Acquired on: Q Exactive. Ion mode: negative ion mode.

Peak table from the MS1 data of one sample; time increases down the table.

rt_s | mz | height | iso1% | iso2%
501 | 449.108 | 1.7e5 | - | -
502 | 429.075 | 1.9e5 | 21 | -
502 | 392.003 | 6.6e4 | - | -
502 | 664.121 | 4.6e4 | - | -
502 | 273.073 | 4.0e5 | - | -
502 | 294.052 | 2.0e5 | - | -
502 | 287.039 | 1.9e5 | - | -
502 | 76.012 | 1.8e5 | - | -
503 | 451.069 | 6.3e4 | - | -
504 | 377.055 | 1.7e5 | - | -
504 | 295.031 | 1.6e5 | - | -
504 | 453.033 | 1.5e5 | - | -
505 | 315.058 | 6.0e5 | - | -
505 | 493.125 | 4.4e4 | - | -
505 | 249.026 | 3.9e5 | - | -
505 | 195.052 | 3.4e5 | - | -
505 | 337.060 | 1.3e5 | - | -
505 | 338.074 | 1.2e5 | - | -
505 | 233.031 | 1.2e5 | - | -
505 | 246.020 | 1.1e5 | - | -
505 | 278.037 | 1.1e5 | - | -
506 | 442.039 | 7.5e4 | - | -
506 | 112.988 | 2.7e5 | - | -
506 | 310.079 | 2.2e5 | - | -
506 | 367.051 | 1.7e5 | - | -
506 | 335.027 | 1.7e5 | - | -
506 | 316.061 | 1.2e5 | - | -
506 | 305.052 | 1.2e5 | - | -
508 | 439.059 | 4.0e4 | - | -
508 | 217.036 | 5.4e5 | - | -
508 | 110.025 | 3.8e5 | - | -
508 | 441.035 | 3.8e5 | - | -
508 | 318.084 | 3.0e5 | - | -
508 | 303.034 | 3.0e5 | - | -
508 | 102.020 | 2.4e5 | - | -
508 | 348.057 | 2.3e5 | - | -
508 | 226.939 | 2.2e5 | - | -
508 | 311.062 | 2.2e5 | - | -
508 | 278.927 | 2.1e5 | - | -
508 | 224.941 | 2.0e5 | - | -
508 | 239.004 | 1.6e5 | - | -
508 | 330.047 | 1.6e5 | - | -
508 | 358.017 | 1.6e5 | - | -
508 | 227.016 | 1.6e5 | - | -
508 | 317.016 | 1.4e5 | - | -
508 | 297.024 | 1.3e5 | - | -
509 | 358.040 | 1.2e5 | - | -
511 | 338.045 | 5.6e5 | - | -
511 | 72.993 | 3.3e5 | - | -
511 | 336.058 | 2.6e5 | - | -
511 | 246.058 | 2.6e5 | - | -
511 | 362.055 | 1.7e5 | - | -
511 | 285.026 | 1.5e5 | - | -
511 | 441.050 | 1.4e5 | - | -
511 | 323.080 | 1.3e5 | - | -
511 | 433.062 | 1.1e5 | - | -
512 | 299.022 | 3.1e5 | 7 | -
512 | 435.060 | 4.7e4 | - | -
512 | 148.022 | 6.0e5 | - | -
512 | 196.986 | 5.2e5 | - | -
512 | 175.044 | 5.1e5 | - | -
512 | 86.001 | 4.6e5 | - | -
512 | 345.028 | 4.5e5 | 9 | -
512 | 218.031 | 4.1e5 | - | -
512 | 114.020 | 3.7e5 | - | -
512 | 202.973 | 3.4e5 | - | -
512 | 112.987 | 2.6e5 | - | -
512 | 271.877 | 2.0e5 | - | -
512 | 379.033 | 1.9e5 | - | -
512 | 321.028 | 1.8e5 | - | -
512 | 238.979 | 1.8e5 | - | -
512 | 226.939 | 1.7e5 | - | -
512 | 245.078 | 1.7e5 | - | -
512 | 390.037 | 1.5e5 | - | -
512 | 312.011 | 1.3e5 | - | -
512 | 318.048 | 1.3e5 | - | -
514 | 339.047 | 1.4e5 | - | -
514 | 366.069 | 8.6e4 | - | -
514 | 359.025 | 6.3e4 | - | -
514 | 333.028 | 4.6e4 | - | -
514 | 344.032 | 4.5e4 | - | -
514 | 83.014 | 4.1e5 | - | -
514 | 162.840 | 3.9e5 | - | -
514 | 222.992 | 3.6e5 | - | -
514 | 201.803 | 3.3e5 | - | -
514 | 228.010 | 2.5e5 | - | -
514 | 319.031 | 2.4e5 | - | -
514 | 313.018 | 2.0e5 | - | -
514 | 210.034 | 2.0e5 | - | -
514 | 305.033 | 1.9e5 | - | -
514 | 374.054 | 1.8e5 | - | -
514 | 594.114 | 1.5e5 | 12 | -
515 | 305.016 | 4.8e5 | - | -
515 | 391.033 | 4.5e5 | 25 | -
515 | 322.047 | 4.3e5 | - | -
515 | 215.033 | 3.0e5 | - | -
515 | 269.880 | 2.7e5 | - | -
515 | 317.068 | 2.7e5 | - | -
515 | 371.047 | 2.5e5 | - | -
515 | 298.026 | 1.4e5 | - | -
515 | 247.047 | 1.3e5 | - | -
515 | 423.041 | 1.2e5 | - | -
515 | 338.073 | 1.0e5 | - | -
517 | 124.988 | 2.9e5 | - | -
517 | 363.038 | 2.5e5 | - | -
517 | 316.037 | 2.4e5 | - | -
517 | 244.023 | 2.2e5 | - | -
517 | 367.016 | 1.5e5 | - | -
517 | 278.929 | 1.4e5 | - | -
517 | 263.058 | 1.1e5 | - | -
517 | 438.053 | 1.0e5 | - | -
517 | 274.058 | 1.0e5 | - | -
517 | 369.014 | 8.3e4 | - | -
517 | 380.064 | 7.8e4 | - | -
517 | 329.015 | 7.7e4 | - | -
518 | 134.046 | 4.8e5 | - | -
518 | 112.988 | 4.0e5 | - | -
518 | 350.055 | 2.7e5 | - | -
518 | 405.086 | 8.4e4 | - | -
519 | 364.107 | 1.0e5 | - | -
520 | 110.025 | 4.1e5 | - | -
520 | 101.005 | 2.9e5 | - | -
520 | 304.068 | 2.7e5 | - | -
520 | 307.032 | 2.6e5 | - | -
520 | 325.042 | 2.6e5 | - | -
520 | 279.178 | 2.6e5 | - | -
520 | 231.051 | 1.5e5 | - | -
520 | 276.045 | 1.3e5 | - | -
520 | 165.030 | 1.3e5 | - | -
520 | 353.037 | 1.3e5 | - | -
520 | 293.076 | 1.1e5 | - | -
520 | 246.020 | 1.0e5 | - | -
520 | 408.097 | 8.4e4 | - | -
520 | 341.037 | 7.3e4 | - | -
521 | 278.071 | 4.3e4 | - | -
521 | 135.037 | 3.8e5 | - | -
521 | 134.987 | 3.7e5 | - | -
521 | 121.030 | 2.7e5 | - | -
521 | 297.047 | 1.5e5 | - | -
521 | 295.013 | 1.1e5 | - | -
521 | 278.925 | 1.0e5 | - | -
521 | 293.176 | 1.0e5 | - | -
521 | 357.032 | 9.4e4 | - | -
521 | 398.059 | 7.1e4 | - | -
521 | 278.181 | 6.7e4 | - | -
521 | 324.066 | 6.6e4 | - | -
521 | 428.981 | 6.6e4 | - | -
521 | 259.046 | 6.2e4 | - | -
521 | 244.986 | 6.1e4 | - | -
521 | 304.037 | 5.3e4 | - | -
521 | 256.966 | 5.1e4 | - | -
522 | 391.002 | 1.9e5 | - | -
522 | 279.033 | 7.3e4 | - | -
523 | 246.026 | 5.9e5 | 14 | -
523 | 292.073 | 4.5e5 | - | -
523 | 123.062 | 3.5e5 | - | -
523 | 74.025 | 2.4e5 | - | -
523 | 278.933 | 2.1e5 | - | -
523 | 294.070 | 1.9e5 | - | -
523 | 144.002 | 1.3e5 | - | -
523 | 344.079 | 1.3e5 | - | -
523 | 402.118 | 1.3e5 | - | -
523 | 289.045 | 1.1e5 | - | -
523 | 278.042 | 1.0e5 | - | -
523 | 341.020 | 9.9e4 | - | -
523 | 311.052 | 9.0e4 | - | -
523 | 277.145 | 8.6e4 | - | -
523 | 230.987 | 7.7e4 | - | -
523 | 279.024 | 7.4e4 | - | -
523 | 349.040 | 6.0e4 | - | -
523 | 277.937 | 5.7e4 | - | -
523 | 394.977 | 5.6e4 | - | -
523 | 441.090 | 5.4e4 | - | -
523 | 279.102 | 5.2e4 | - | -
523 | 316.061 | 4.6e4 | - | -
523 | 306.077 | 4.4e4 | - | -
524 | 308.099 | 2.8e5 | - | -
524 | 154.062 | 5.1e5 | - | -
524 | 141.031 | 4.5e5 | - | -
524 | 293.050 | 2.0e5 | - | -
524 | 393.080 | 1.4e5 | - | -
524 | 135.040 | 1.3e5 | - | -
524 | 100.012 | 1.3e5 | - | -
524 | 111.020 | 1.1e5 | - | -
524 | 81.046 | 7.9e4 | - | -
524 | 467.085 | 5.6e4 | - | -
524 | 393.137 | 5.5e4 | - | -
524 | 463.134 | 5.5e4 | - | -
524 | 280.983 | 5.3e4 | - | -
524 | 409.100 | 5.3e4 | - | -
524 | 262.065 | 5.0e4 | - | -
524 | 264.073 | 4.4e4 | - | -
525 | 328.061 | 1.6e5 | 30 | -
526 | 323.063 | 3.9e5 | - | -
526 | 315.058 | 3.8e5 | - | -
526 | 271.067 | 2.7e5 | - | -
526 | 256.096 | 2.0e5 | - | -
526 | 72.993 | 1.8e5 | - | -
526 | 162.013 | 1.0e5 | - | -
526 | 112.041 | 9.0e4 | - | -
526 | 318.037 | 7.5e4 | - | -
526 | 411.090 | 7.3e4 | - | -
526 | 316.118 | 7.2e4 | - | -
526 | 279.182 | 6.0e4 | - | -
526 | 332.061 | 5.7e4 | - | -
526 | 231.063 | 5.3e4 | - | -
526 | 430.113 | 5.2e4 | - | -
526 | 386.123 | 5.1e4 | - | -
526 | 282.061 | 5.0e4 | - | -
526 | 363.110 | 4.8e4 | - | -
526 | 346.119 | 4.5e4 | - | -
526 | 237.004 | 4.0e4 | - | -
527 | 318.097 | 5.9e5 | - | -
527 | 242.080 | 3.5e5 | - | -
527 | 392.134 | 2.3e5 | - | -
527 | 157.124 | 1.7e5 | - | -
527 | 448.124 | 1.5e5 | - | -
527 | 197.023 | 1.4e5 | - | -
527 | 80.965 | 1.0e5 | - | -
527 | 227.202 | 9.6e4 | - | -
527 | 237.125 | 9.2e4 | - | -
527 | 112.999 | 9.1e4 | - | -
527 | 222.992 | 8.9e4 | - | -
527 | 219.071 | 8.3e4 | - | -
527 | 155.035 | 7.7e4 | - | -
527 | 466.134 | 7.7e4 | - | -
527 | 256.237 | 6.8e4 | - | -
527 | 226.049 | 6.6e4 | - | -
527 | 309.103 | 5.6e4 | - | -
527 | 420.129 | 5.3e4 | - | -
527 | 431.051 | 4.9e4 | - | -
527 | 440.073 | 4.7e4 | - | -
527 | 291.084 | 4.6e4 | - | -
527 | 438.095 | 4.4e4 | - | -
527 | 342.077 | 4.0e4 | - | -
529 | 441.070 | 1.5e5 | 24 | -
529 | 142.015 | 9.3e4 | - | -
529 | 273.073 | 7.7e4 | - | -
529 | 100.041 | 6.8e4 | - | -
529 | 171.030 | 6.8e4 | - | -
529 | 237.062 | 5.5e4 | - | -
529 | 422.144 | 5.0e4 | - | -
529 | 310.078 | 4.7e4 | - | -
529 | 686.105 | 4.3e4 | - | -
529 | 374.090 | 4.3e4 | - | -
529 | 359.073 | 4.2e4 | - | -
529 | 458.155 | 4.2e4 | - | -
530 | 135.073 | 2.9e5 | - | -
530 | 177.041 | 2.0e5 | - | -
530 | 129.031 | 1.5e5 | - | -
530 | 144.031 | 1.0e5 | - | -
530 | 86.025 | 9.2e4 | - | -
530 | 319.100 | 7.9e4 | - | -
530 | 375.087 | 7.8e4 | - | -
530 | 171.067 | 6.7e4 | - | -
530 | 222.999 | 6.7e4 | - | -
530 | 96.009 | 6.4e4 | - | -
530 | 87.046 | 5.3e4 | - | -
530 | 379.051 | 5.3e4 | - | -
530 | 419.048 | 5.0e4 | - | -
530 | 373.063 | 4.1e4 | - | -
531 | 367.070 | 8.2e4 | - | -
531 | 331.556 | 5.3e4 | - | -
532 | 134.989 | 3.6e5 | - | -
532 | 357.068 | 3.1e5 | 9 | -
532 | 166.055 | 2.9e5 | - | -
532 | 92.048 | 2.8e5 | - | -
532 | 88.041 | 2.1e5 | - | -
532 | 219.176 | 2.0e5 | - | -
532 | 76.970 | 1.9e5 | - | -
532 | 143.035 | 1.0e5 | - | -
532 | 368.089 | 9.8e4 | - | -
532 | 216.994 | 9.5e4 | - | -
532 | 111.020 | 8.8e4 | - | -
532 | 244.986 | 8.6e4 | - | -
532 | 229.000 | 8.2e4 | - | -
532 | 329.015 | 8.1e4 | - | -
532 | 336.063 | 7.3e4 | - | -
532 | 244.047 | 7.3e4 | - | -
532 | 402.062 | 7.1e4 | - | -
532 | 90.028 | 6.9e4 | - | -
532 | 287.039 | 6.5e4 | - | -
532 | 375.077 | 5.4e4 | - | -
532 | 333.063 | 5.4e4 | - | -
532 | 326.074 | 5.2e4 | - | -
532 | 397.061 | 5.1e4 | - | -
532 | 238.008 | 5.0e4 | - | -
532 | 383.084 | 4.1e4 | - | -
532 | 434.096 | 4.1e4 | - | -
533 | 337.058 | 3.5e5 | - | -
533 | 343.035 | 1.3e5 | - | -
533 | 145.009 | 5.6e5 | - | -
533 | 112.988 | 5.5e5 | - | -
533 | 664.121 | 5.0e5 | 26 | 7
533 | 248.974 | 4.0e5 | - | -
533 | 369.086 | 3.8e5 | 16 | -
533 | 197.808 | 2.9e5 | - | -
533 | 233.031 | 2.5e5 | - | -
533 | 195.811 | 2.4e5 | - | -
533 | 378.099 | 1.8e5 | 19 | -
533 | 84.009 | 1.8e5 | - | -
533 | 239.004 | 1.6e5 | - | -
533 | 222.992 | 1.3e5 | - | -
533 | 113.036 | 1.3e5 | - | -
533 | 125.025 | 1.2e5 | - | -
533 | 160.842 | 1.2e5 | - | -
533 | 199.171 | 1.1e5 | - | -
533 | 179.057 | 1.1e5 | - | -
533 | 387.079 | 1.1e5 | - | -
533 | 345.068 | 1.1e5 | - | -
533 | 366.058 | 1.0e5 | - | -
533 | 118.999 | 9.3e4 | - | -
533 | 118.015 | 8.9e4 | - | -
533 | 135.945 | 7.5e4 | - | -
533 | 200.021 | 7.5e4 | - | -
533 | 157.087 | 7.4e4 | - | -
533 | 207.051 | 7.3e4 | - | -
533 | 100.988 | 7.0e4 | - | -
533 | 156.031 | 6.6e4 | - | -
533 | 204.999 | 6.6e4 | - | -
533 | 233.155 | 6.1e4 | - | -
533 | 148.022 | 5.9e4 | - | -
533 | 85.005 | 5.1e4 | - | -
533 | 350.043 | 5.0e4 | - | -
533 | 384.079 | 4.8e4 | - | -
533 | 351.022 | 4.7e4 | - | -
533 | 181.995 | 4.4e4 | - | -
533 | 306.020 | 4.2e4 | - | -
533 | 357.058 | 4.0e4 | - | -
534 | 413.075 | 5.9e4 | - | -
535 | 354.058 | 1.8e5 | - | -
535 | 348.075 | 1.4e5 | 22 | -
535 | 381.049 | 1.2e5 | - | -
535 | 215.056 | 1.1e5 | - | -
535 | 235.046 | 1.1e5 | - | -
535 | 269.015 | 9.9e4 | - | -
535 | 114.056 | 9.0e4 | - | -
535 | 132.868 | 8.3e4 | - | -
535 | 364.070 | 7.3e4 | - | -
535 | 149.034 | 7.0e4 | - | -
535 | 335.061 | 5.7e4 | - | -
535 | 127.040 | 5.5e4 | - | -
535 | 294.084 | 5.2e4 | - | -
536 | 317.050 | 4.2e4 | - | -
536 | 380.065 | 1.0e5 | - | -
536 | 384.068 | 8.5e4 | - | -
536 | 361.040 | 4.5e4 | - | -
536 | 435.095 | 4.0e4 | - | -
537 | 88.988 | 1.4e5 | - | -
537 | 143.108 | 1.1e5 | - | -
537 | 212.021 | 9.5e4 | - | -
537 | 384.051 | 8.6e4 | 31 | -
537 | 405.030 | 8.5e4 | - | -
537 | 118.023 | 5.9e4 | - | -
537 | 294.994 | 4.6e4 | - | -
537 | 505.105 | 4.0e4 | - | -
539 | 383.065 | 4.9e5 | - | -
539 | 148.034 | 2.7e5 | - | -
539 | 364.058 | 2.3e5 | - | -
539 | 172.026 | 2.1e5 | - | -
539 | 419.068 | 1.6e5 | 22 | -
539 | 135.072 | 1.5e5 | - | -
539 | 199.805 | 1.3e5 | - | -
539 | 380.048 | 9.0e4 | - | -
539 | 379.033 | 6.9e4 | - | -
539 | 441.051 | 6.1e4 | - | -
539 | 262.065 | 5.9e4 | - | -
539 | 229.036 | 5.7e4 | - | -
539 | 165.097 | 5.3e4 | - | -
539 | 359.024 | 5.3e4 | - | -
539 | 259.046 | 5.3e4 | - | -
539 | 185.021 | 5.2e4 | - | -
539 | 146.046 | 5.2e4 | - | -
539 | 227.016 | 4.5e4 | - | -
539 | 277.038 | 4.3e4 | - | -
539 | 297.024 | 4.2e4 | - | -
539 | 446.991 | 4.2e4 | - | -
539 | 186.041 | 4.1e4 | - | -
540 | 401.058 | 4.1e5 | - | -
540 | 409.080 | 1.2e5 | 25 | -
540 | 439.091 | 1.1e5 | - | -
540 | 381.085 | 7.7e4 | - | -
540 | 145.021 | 5.0e5 | - | -
540 | 352.070 | 4.2e5 | - | -
540 | 130.023 | 3.8e5 | - | -
540 | 409.044 | 2.3e5 | 9 | -
540 | 334.059 | 1.6e5 | - | -
540 | 382.081 | 1.6e5 | - | -
540 | 381.032 | 1.1e5 | - | -
540 | 171.140 | 9.6e4 | - | -
540 | 425.087 | 8.7e4 | - | -
540 | 96.978 | 8.7e4 | - | -
540 | 427.055 | 6.7e4 | - | -
540 | 399.043 | 5.0e4 | - | -
540 | 336.058 | 4.8e4 | - | -
540 | 406.045 | 4.4e4 | - | -
540 | 397.044 | 4.3e4 | - | -
542 | 383.048 | 4.9e5 | - | -
542 | 332.044 | 4.7e4 | - | -
542 | 408.060 | 4.0e5 | 15 | -
